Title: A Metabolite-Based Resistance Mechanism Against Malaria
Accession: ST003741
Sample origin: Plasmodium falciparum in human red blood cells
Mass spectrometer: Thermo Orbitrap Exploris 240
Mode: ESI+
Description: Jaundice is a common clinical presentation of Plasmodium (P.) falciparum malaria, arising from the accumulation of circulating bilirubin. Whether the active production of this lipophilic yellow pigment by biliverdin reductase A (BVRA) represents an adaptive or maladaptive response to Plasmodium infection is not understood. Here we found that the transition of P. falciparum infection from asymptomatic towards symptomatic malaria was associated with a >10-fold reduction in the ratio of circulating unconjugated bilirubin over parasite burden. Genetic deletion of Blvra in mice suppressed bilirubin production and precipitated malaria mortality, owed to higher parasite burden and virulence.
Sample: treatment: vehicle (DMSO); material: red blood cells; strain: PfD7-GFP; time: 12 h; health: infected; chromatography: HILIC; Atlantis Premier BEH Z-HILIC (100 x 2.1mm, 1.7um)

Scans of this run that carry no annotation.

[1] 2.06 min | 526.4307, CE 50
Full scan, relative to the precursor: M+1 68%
# abundant [> 40 %]
81.6207 / 89.0601 / 228.4269 / 330.4244

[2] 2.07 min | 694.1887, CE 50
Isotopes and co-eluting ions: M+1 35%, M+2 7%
# abundant [> 40 %]
497.1417 / 498.1493 / 557.1631 / 616.1750
# less abundant [10–40 %]
483.1232
# low abundance [≤ 10 %]
468.1076 / 482.1201

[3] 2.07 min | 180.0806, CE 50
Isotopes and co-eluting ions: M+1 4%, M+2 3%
# abundant [> 40 %]
61.0018 / 73.0778 / 87.0260 / 180.0804
# less abundant [10–40 %]
55.0543 / 128.8896

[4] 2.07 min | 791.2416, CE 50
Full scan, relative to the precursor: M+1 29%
# abundant [> 40 %]
498.1513 / 557.1634 / 616.1766
# less abundant [10–40 %]
172.0509 / 200.1259 / 276.3354 / 352.2677 / 497.1387 / 551.8207

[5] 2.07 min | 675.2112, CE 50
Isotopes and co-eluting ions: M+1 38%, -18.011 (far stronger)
# abundant [> 40 %]
449.5326 / 499.1538 / 557.1532 / 617.1825

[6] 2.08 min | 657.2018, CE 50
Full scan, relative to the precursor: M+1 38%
# abundant [> 40 %]
92.0655 / 167.9557 / 537.4052 / 557.1613 / 616.1771
# less abundant [10–40 %]
146.0322

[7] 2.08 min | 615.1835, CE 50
# abundant [> 40 %]
496.1497 / 497.1551 / 556.1704 / 615.1830
# less abundant [10–40 %]
482.1325 / 498.1493 / 557.1622
# low abundance [≤ 10 %]
466.1016 / 467.1087 / 480.1156 / 481.1252 / 483.1332 / 495.1461 / 555.1678

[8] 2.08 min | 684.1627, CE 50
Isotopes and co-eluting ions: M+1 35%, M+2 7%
# abundant [> 40 %]
521.1390 / 594.1663
# less abundant [10–40 %]
498.1534 / 579.1447 / 612.1777 / 638.1652 / 656.1694
# low abundance [≤ 10 %]
483.1283 / 535.1493 / 550.1769 / 562.1670

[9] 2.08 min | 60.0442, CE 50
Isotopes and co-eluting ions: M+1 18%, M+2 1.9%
# abundant [> 40 %]
60.0443
# less abundant [10–40 %]
43.0178
# low abundance [≤ 10 %]
42.0337

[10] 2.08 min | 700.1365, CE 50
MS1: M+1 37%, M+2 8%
# abundant [> 40 %]
107.2055 / 191.3834 / 380.2234

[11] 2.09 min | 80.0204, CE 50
# abundant [> 40 %]
62.0140 / 63.9978 / 64.9971 / 65.0011 / 80.0205

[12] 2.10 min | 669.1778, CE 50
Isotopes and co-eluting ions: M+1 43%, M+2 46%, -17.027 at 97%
# abundant [> 40 %]
557.1649 / 616.1757
# less abundant [10–40 %]
136.9711 / 498.1553 / 531.8123 / 602.1578

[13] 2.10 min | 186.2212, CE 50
# abundant [> 40 %]
47.8397 / 50.3955 / 57.0698 / 100.9670 / 101.3522 / 129.2862 / 146.3651 / 186.2232

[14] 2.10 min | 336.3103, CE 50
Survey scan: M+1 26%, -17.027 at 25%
# abundant [> 40 %]
50.4159 / 66.4245 / 69.8854 / 90.9657

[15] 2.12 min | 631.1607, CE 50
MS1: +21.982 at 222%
# abundant [> 40 %]
544.1570 / 572.1465 / 573.1658 / 603.1677
# less abundant [10–40 %]
155.1018

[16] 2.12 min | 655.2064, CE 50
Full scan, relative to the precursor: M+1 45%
# abundant [> 40 %]
94.7099 / 94.7449 / 112.2738 / 640.8176

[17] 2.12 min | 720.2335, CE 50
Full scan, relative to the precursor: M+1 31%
# abundant [> 40 %]
497.1400 / 498.1495 / 557.1636 / 616.1776
# less abundant [10–40 %]
148.9653 / 262.1565 / 290.9396 / 355.7785 / 356.2274 / 417.8688

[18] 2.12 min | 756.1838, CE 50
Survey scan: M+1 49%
# abundant [> 40 %]
139.9308 / 350.7012 / 521.1414

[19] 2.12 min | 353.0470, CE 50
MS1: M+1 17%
# abundant [> 40 %]
353.0487
# less abundant [10–40 %]
86.0291 / 271.0758

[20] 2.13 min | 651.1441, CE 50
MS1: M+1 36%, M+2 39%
# abundant [> 40 %]
483.1236 / 497.1412 / 557.1614 / 615.1682
# less abundant [10–40 %]
467.0991 / 481.1154 / 482.1192 / 496.1347 / 498.1511 / 541.1304 / 542.1368 / 556.1554 / 592.1305 / 651.1450

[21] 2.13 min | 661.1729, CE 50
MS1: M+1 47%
# abundant [> 40 %]
485.1400 / 497.1441 / 498.1509 / 544.1504 / 557.1635 / 616.1762 / 617.1818
# less abundant [10–40 %]
482.1188 / 483.1290 / 484.1310 / 499.1522 / 543.1484 / 558.1664 / 615.1641

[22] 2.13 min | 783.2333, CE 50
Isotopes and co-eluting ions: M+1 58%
# abundant [> 40 %]
498.1499 / 557.1588 / 616.1752
# less abundant [10–40 %]
483.1227 / 497.1403
# low abundance [≤ 10 %]
161.9438 / 280.1743 / 488.2503

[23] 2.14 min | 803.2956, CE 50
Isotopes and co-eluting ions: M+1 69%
# abundant [> 40 %]
498.1520 / 557.1608 / 616.1791
# less abundant [10–40 %]
116.0595 / 131.8418 / 425.0168 / 497.1458

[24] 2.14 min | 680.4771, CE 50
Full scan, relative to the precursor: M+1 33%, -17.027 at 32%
# abundant [> 40 %]
73.7704 / 75.2275 / 86.9846 / 111.4415 / 149.5163 / 181.5023 / 182.3719 / 214.3609 / 282.6647 / 557.6932

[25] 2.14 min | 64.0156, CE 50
# abundant [> 40 %]
42.3376 / 45.3515 / 45.9965 / 48.0371 / 49.3795 / 50.4139 / 50.8311 / 52.8726 / 53.7363 / 55.7759 / 57.5426 / 57.9122 / 60.8035 / 61.3317

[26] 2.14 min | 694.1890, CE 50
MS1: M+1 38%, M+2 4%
# abundant [> 40 %]
497.1421 / 498.1498 / 557.1619 / 616.1752
# low abundance [≤ 10 %]
468.1014 / 482.1181 / 483.1270 / 549.8720 / 557.2600 / 616.3029

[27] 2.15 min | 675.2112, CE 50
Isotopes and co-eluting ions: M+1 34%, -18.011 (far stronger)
# abundant [> 40 %]
148.8237 / 158.9993 / 175.9265 / 499.1513 / 558.1709 / 617.1825

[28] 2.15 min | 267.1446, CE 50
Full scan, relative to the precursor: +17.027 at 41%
# abundant [> 40 %]
74.2105 / 81.0446 / 98.9839 / 116.9505 / 156.2327

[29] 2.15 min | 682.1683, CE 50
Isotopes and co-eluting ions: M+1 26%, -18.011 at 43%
# abundant [> 40 %]
180.4839 / 293.1612 / 519.1444 / 554.6685

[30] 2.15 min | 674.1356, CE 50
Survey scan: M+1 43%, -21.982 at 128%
# abundant [> 40 %]
498.1490 / 557.1646 / 616.1732
# less abundant [10–40 %]
76.9496 / 204.2143 / 321.0525 / 468.0986 / 497.1456

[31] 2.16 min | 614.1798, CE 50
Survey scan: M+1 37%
# abundant [> 40 %]
495.1460 / 496.1540 / 555.1669 / 614.1800
# less abundant [10–40 %]
481.1303
# low abundance [≤ 10 %]
465.0996 / 466.1073 / 467.1144 / 468.1205 / 479.1145 / 480.1236 / 482.1389 / 494.1368 / 540.1468

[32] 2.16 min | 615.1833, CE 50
# abundant [> 40 %]
496.1503 / 497.1561 / 556.1703 / 615.1832
# less abundant [10–40 %]
482.1336 / 498.1504 / 557.1627
# low abundance [≤ 10 %]
467.1074 / 469.1226 / 480.1184 / 481.1239 / 483.1328 / 495.1418 / 555.1655

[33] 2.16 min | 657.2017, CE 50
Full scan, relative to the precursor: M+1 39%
# abundant [> 40 %]
108.8652 / 335.6611 / 497.1457 / 616.1710

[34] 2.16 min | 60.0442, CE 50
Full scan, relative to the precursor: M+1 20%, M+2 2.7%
# abundant [> 40 %]
60.0443
# less abundant [10–40 %]
43.0178
# low abundance [≤ 10 %]
42.0337

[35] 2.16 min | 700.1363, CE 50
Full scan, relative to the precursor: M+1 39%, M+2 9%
# abundant [> 40 %]
94.8090 / 289.5925 / 297.6416 / 402.9156

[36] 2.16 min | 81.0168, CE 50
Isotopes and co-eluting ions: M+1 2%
# abundant [> 40 %]
81.0168
# less abundant [10–40 %]
63.0063 / 65.9934
# low abundance [≤ 10 %]
54.0339 / 64.0141

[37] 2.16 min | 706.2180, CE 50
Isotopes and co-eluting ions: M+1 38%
# abundant [> 40 %]
335.9965 / 498.1471 / 499.1482 / 558.1612 / 575.6593 / 617.1794
# less abundant [10–40 %]
162.8157 / 177.1252

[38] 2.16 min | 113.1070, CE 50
# abundant [> 40 %]
113.1074
# less abundant [10–40 %]
70.0650

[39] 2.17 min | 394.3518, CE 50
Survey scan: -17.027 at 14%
# abundant [> 40 %]
58.5229 / 85.3190 / 87.7985 / 95.0403 / 188.3418 / 198.1423

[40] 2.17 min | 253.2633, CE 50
# abundant [> 40 %]
253.2632
# less abundant [10–40 %]
70.4389

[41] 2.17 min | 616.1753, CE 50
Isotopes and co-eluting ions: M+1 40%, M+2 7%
# abundant [> 40 %]
497.1414 / 498.1493 / 557.1622 / 616.1753
# less abundant [10–40 %]
483.1256
# low abundance [≤ 10 %]
467.0936 / 468.1023 / 469.1126 / 471.1245 / 481.1101 / 482.1180 / 484.1310 / 496.1329 / 543.1456

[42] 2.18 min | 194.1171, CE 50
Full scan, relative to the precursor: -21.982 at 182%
# abundant [> 40 %]
135.0446 / 194.1178
# less abundant [10–40 %]
54.6910 / 80.7723 / 90.7244

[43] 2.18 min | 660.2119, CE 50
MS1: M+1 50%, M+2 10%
# abundant [> 40 %]
498.1481 / 557.1661 / 616.1746
# less abundant [10–40 %]
497.1434 / 632.1748

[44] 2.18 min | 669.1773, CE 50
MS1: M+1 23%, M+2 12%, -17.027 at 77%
# abundant [> 40 %]
95.0459 / 497.1439 / 498.1499 / 557.1634 / 616.1798
# less abundant [10–40 %]
96.0112 / 97.8625 / 135.0105

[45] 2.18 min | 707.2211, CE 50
# abundant [> 40 %]
499.1662 / 558.1646 / 617.1741
# less abundant [10–40 %]
83.9095 / 152.9885 / 389.1429

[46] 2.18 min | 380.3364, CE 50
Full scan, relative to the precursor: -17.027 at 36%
# abundant [> 40 %]
71.8365 / 92.3450 / 120.0062 / 294.9693 / 313.5876

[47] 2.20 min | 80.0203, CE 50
# abundant [> 40 %]
62.0101 / 62.0137 / 63.9977 / 64.9969 / 65.0008 / 80.0207
# less abundant [10–40 %]
57.0570

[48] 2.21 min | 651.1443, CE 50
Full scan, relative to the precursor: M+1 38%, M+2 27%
# abundant [> 40 %]
483.1257 / 497.1412 / 498.1508 / 557.1630 / 615.1688
# less abundant [10–40 %]
481.1167 / 482.1182 / 496.1365 / 541.1299 / 542.1416 / 555.1518 / 556.1538 / 616.1785 / 651.1500

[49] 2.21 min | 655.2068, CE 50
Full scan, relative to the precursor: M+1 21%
# abundant [> 40 %]
71.0006 / 163.0269 / 386.7796 / 475.7790

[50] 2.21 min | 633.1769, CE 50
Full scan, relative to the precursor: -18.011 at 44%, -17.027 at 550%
# abundant [> 40 %]
132.9124 / 312.0497 / 497.1488 / 498.1485 / 633.1756

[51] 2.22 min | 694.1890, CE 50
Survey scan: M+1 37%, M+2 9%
# abundant [> 40 %]
498.1507 / 557.1616 / 616.1753
# less abundant [10–40 %]
483.1262 / 497.1402
# low abundance [≤ 10 %]
331.2665 / 349.7657 / 468.1021

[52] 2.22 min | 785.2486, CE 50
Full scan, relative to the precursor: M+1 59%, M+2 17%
# abundant [> 40 %]
498.1509 / 557.1611 / 616.1755
# less abundant [10–40 %]
483.1277 / 497.1425
# low abundance [≤ 10 %]
244.9035 / 445.4344 / 462.3896 / 469.7307 / 529.8873 / 617.1833 / 757.1548

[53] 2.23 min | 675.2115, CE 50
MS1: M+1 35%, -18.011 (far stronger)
# abundant [> 40 %]
109.0811 / 346.7965 / 558.1649 / 617.1794

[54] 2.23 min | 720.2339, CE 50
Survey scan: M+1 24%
# abundant [> 40 %]
498.1501 / 557.1617 / 616.1746
# less abundant [10–40 %]
106.9397 / 299.3176 / 321.3602 / 351.9499

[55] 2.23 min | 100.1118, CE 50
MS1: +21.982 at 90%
# abundant [> 40 %]
83.0855 / 100.1116
# less abundant [10–40 %]
55.0542 / 93.0725

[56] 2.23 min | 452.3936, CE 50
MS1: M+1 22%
# abundant [> 40 %]
77.0324 / 108.4446 / 127.1496 / 142.7859 / 300.9774 / 326.5679

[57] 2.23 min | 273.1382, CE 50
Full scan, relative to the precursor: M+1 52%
# abundant [> 40 %]
167.0725 / 180.0809
# less abundant [10–40 %]
181.0890 / 219.9345

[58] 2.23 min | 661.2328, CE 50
# abundant [> 40 %]
483.1261 / 485.1428 / 497.1427 / 498.1494 / 544.1541 / 557.1633 / 616.1776 / 617.1731
# less abundant [10–40 %]
482.1223 / 484.1332 / 499.1531 / 543.1508 / 558.1650 / 615.1648

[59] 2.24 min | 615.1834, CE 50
# abundant [> 40 %]
496.1505 / 497.1558 / 556.1699 / 615.1834
# less abundant [10–40 %]
481.1263 / 482.1331 / 498.1500 / 557.1639
# low abundance [≤ 10 %]
466.1023 / 467.1098 / 480.1207 / 483.1308 / 495.1429 / 555.1656

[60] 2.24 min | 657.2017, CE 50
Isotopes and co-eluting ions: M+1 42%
# abundant [> 40 %]
76.6614 / 81.4031 / 228.4306 / 475.4034 / 616.1661

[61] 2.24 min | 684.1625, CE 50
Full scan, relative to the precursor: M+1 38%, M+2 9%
# abundant [> 40 %]
521.1392 / 594.1691
# less abundant [10–40 %]
498.1498 / 579.1486 / 612.1838 / 638.1609 / 656.1680
# low abundance [≤ 10 %]
73.0465 / 453.1003 / 484.1343 / 497.1406 / 535.1543 / 550.1765 / 562.1641

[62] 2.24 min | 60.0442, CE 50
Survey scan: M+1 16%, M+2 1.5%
# abundant [> 40 %]
60.0443
# less abundant [10–40 %]
43.0178
# low abundance [≤ 10 %]
42.0337

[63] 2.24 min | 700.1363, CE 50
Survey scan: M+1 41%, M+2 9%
# abundant [> 40 %]
87.0322 / 312.7179 / 399.4694 / 610.1440

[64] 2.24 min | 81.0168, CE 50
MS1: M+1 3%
# abundant [> 40 %]
81.0169
# less abundant [10–40 %]
63.0063 / 65.9936
# low abundance [≤ 10 %]
58.5220

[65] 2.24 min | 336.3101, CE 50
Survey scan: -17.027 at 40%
# abundant [> 40 %]
73.4814 / 93.1534 / 129.6997 / 136.5506 / 137.6248 / 162.8136

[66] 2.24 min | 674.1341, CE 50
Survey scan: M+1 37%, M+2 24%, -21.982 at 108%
# abundant [> 40 %]
498.1505 / 557.1634 / 616.1775
# less abundant [10–40 %]
497.1425 / 521.1436 / 594.1617 / 650.3996

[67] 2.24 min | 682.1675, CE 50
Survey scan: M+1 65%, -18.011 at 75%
# abundant [> 40 %]
83.5463 / 104.3811 / 147.5784

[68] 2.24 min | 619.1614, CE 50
# abundant [> 40 %]
499.1509 / 500.1510 / 501.1541 / 560.1693
# less abundant [10–40 %]
484.1274 / 485.1274 / 486.1301 / 498.1459 / 558.1650 / 559.1675
# low abundance [≤ 10 %]
117.1325 / 483.1211

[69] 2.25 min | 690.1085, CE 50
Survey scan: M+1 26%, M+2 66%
# abundant [> 40 %]
104.6967 / 498.1542 / 557.1603 / 616.1740

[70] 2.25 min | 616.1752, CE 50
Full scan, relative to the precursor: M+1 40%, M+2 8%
# abundant [> 40 %]
498.1493 / 557.1623 / 616.1754
# less abundant [10–40 %]
483.1258 / 497.1414
# low abundance [≤ 10 %]
467.0945 / 468.1013 / 469.1084 / 470.1187 / 471.1262 / 481.1096 / 482.1182 / 484.1334 / 496.1339

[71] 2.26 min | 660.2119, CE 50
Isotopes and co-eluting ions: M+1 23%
# abundant [> 40 %]
497.1443 / 557.1605 / 616.1766
# less abundant [10–40 %]
284.1368 / 326.1895 / 498.1479
# low abundance [≤ 10 %]
139.0134 / 284.9329

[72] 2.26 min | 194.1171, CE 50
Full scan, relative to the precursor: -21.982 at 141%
# abundant [> 40 %]
135.0439 / 194.1169
# less abundant [10–40 %]
58.0648 / 80.9583 / 159.0625

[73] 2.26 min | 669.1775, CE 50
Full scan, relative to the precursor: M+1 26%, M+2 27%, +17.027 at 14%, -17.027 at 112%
# abundant [> 40 %]
142.0514 / 174.0721 / 497.1364 / 557.1636 / 616.1808
# less abundant [10–40 %]
558.1182

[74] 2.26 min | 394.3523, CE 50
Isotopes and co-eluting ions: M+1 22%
# abundant [> 40 %]
52.2592 / 56.7459 / 77.8326 / 78.4565 / 93.3673 / 124.8261 / 129.1961

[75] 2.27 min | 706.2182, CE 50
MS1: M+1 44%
# abundant [> 40 %]
557.1691 / 616.1739
# less abundant [10–40 %]
284.9227 / 483.1241 / 497.1427 / 498.1490

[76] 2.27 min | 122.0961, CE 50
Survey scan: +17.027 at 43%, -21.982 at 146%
# abundant [> 40 %]
122.0963
# low abundance [≤ 10 %]
102.6867

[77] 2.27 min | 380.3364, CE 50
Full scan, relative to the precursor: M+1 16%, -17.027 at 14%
# abundant [> 40 %]
96.2896 / 212.2567 / 226.5996 / 235.9430 / 341.4353

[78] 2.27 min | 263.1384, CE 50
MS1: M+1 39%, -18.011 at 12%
# abundant [> 40 %]
60.0807 / 67.0601 / 102.0299 / 119.9400 / 130.0655 / 176.0723

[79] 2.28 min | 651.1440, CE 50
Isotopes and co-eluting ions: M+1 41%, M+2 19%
# abundant [> 40 %]
483.1264 / 497.1410 / 498.1490 / 557.1626 / 615.1673
# less abundant [10–40 %]
481.1121 / 482.1148 / 496.1362 / 541.1333 / 542.1403 / 556.1550 / 592.1327 / 616.1739 / 651.1474

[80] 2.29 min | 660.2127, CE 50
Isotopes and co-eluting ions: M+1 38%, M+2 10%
# abundant [> 40 %]
485.1433 / 498.1497 / 544.1585 / 557.1644 / 617.1816
# less abundant [10–40 %]
71.9067 / 482.1165 / 483.1283 / 484.1335 / 497.1447 / 499.1546 / 543.1506 / 558.1650 / 616.1777

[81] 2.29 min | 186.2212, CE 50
# abundant [> 40 %]
57.0698 / 70.6188 / 100.9669 / 180.3422
# less abundant [10–40 %]
55.2708 / 71.8254 / 71.9756

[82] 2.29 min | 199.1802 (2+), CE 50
# abundant [> 40 %]
74.0965
# less abundant [10–40 %]
55.5550 / 58.1289 / 58.5916 / 100.0756 / 103.7741 / 120.7951 / 123.4323 / 187.6910 / 188.4371

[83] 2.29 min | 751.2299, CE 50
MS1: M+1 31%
# abundant [> 40 %]
497.1435 / 498.1502 / 557.1663 / 616.1768
# less abundant [10–40 %]
616.0648

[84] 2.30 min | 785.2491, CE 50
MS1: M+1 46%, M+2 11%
# abundant [> 40 %]
498.1502 / 557.1612 / 616.1750
# less abundant [10–40 %]
483.1250 / 497.1400 / 617.1782
# low abundance [≤ 10 %]
88.0269 / 703.2272

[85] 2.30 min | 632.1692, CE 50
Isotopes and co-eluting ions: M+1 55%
# abundant [> 40 %]
573.1595 / 632.1711
# less abundant [10–40 %]
154.1715 / 331.0843 / 611.1282

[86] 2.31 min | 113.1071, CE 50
# abundant [> 40 %]
113.1074

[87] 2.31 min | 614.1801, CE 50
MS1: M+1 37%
# abundant [> 40 %]
496.1538 / 555.1665 / 614.1799
# less abundant [10–40 %]
481.1300 / 495.1461
# low abundance [≤ 10 %]
465.1005 / 466.1079 / 467.1129 / 469.1316 / 479.1165 / 480.1230 / 482.1354 / 494.1375 / 541.1523

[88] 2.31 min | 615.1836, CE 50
# abundant [> 40 %]
496.1501 / 497.1553 / 556.1703 / 615.1832
# less abundant [10–40 %]
481.1241 / 482.1318 / 495.1430 / 498.1485 / 557.1610
# low abundance [≤ 10 %]
466.1038 / 467.1142 / 468.1122 / 483.1309 / 555.1665

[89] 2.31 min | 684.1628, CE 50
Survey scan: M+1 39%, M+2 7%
# abundant [> 40 %]
521.1370 / 594.1656
# less abundant [10–40 %]
498.1532 / 579.1417 / 612.1750 / 638.1532 / 656.1695
# low abundance [≤ 10 %]
332.6875 / 340.7093 / 497.1414 / 500.1567 / 535.1620 / 562.1680 / 593.1713

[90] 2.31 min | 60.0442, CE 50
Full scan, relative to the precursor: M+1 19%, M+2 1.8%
# abundant [> 40 %]
60.0443
# less abundant [10–40 %]
43.0178
# low abundance [≤ 10 %]
42.0337

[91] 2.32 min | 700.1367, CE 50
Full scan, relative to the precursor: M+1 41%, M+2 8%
# abundant [> 40 %]
101.0118 / 132.1157 / 251.7627 / 610.1464
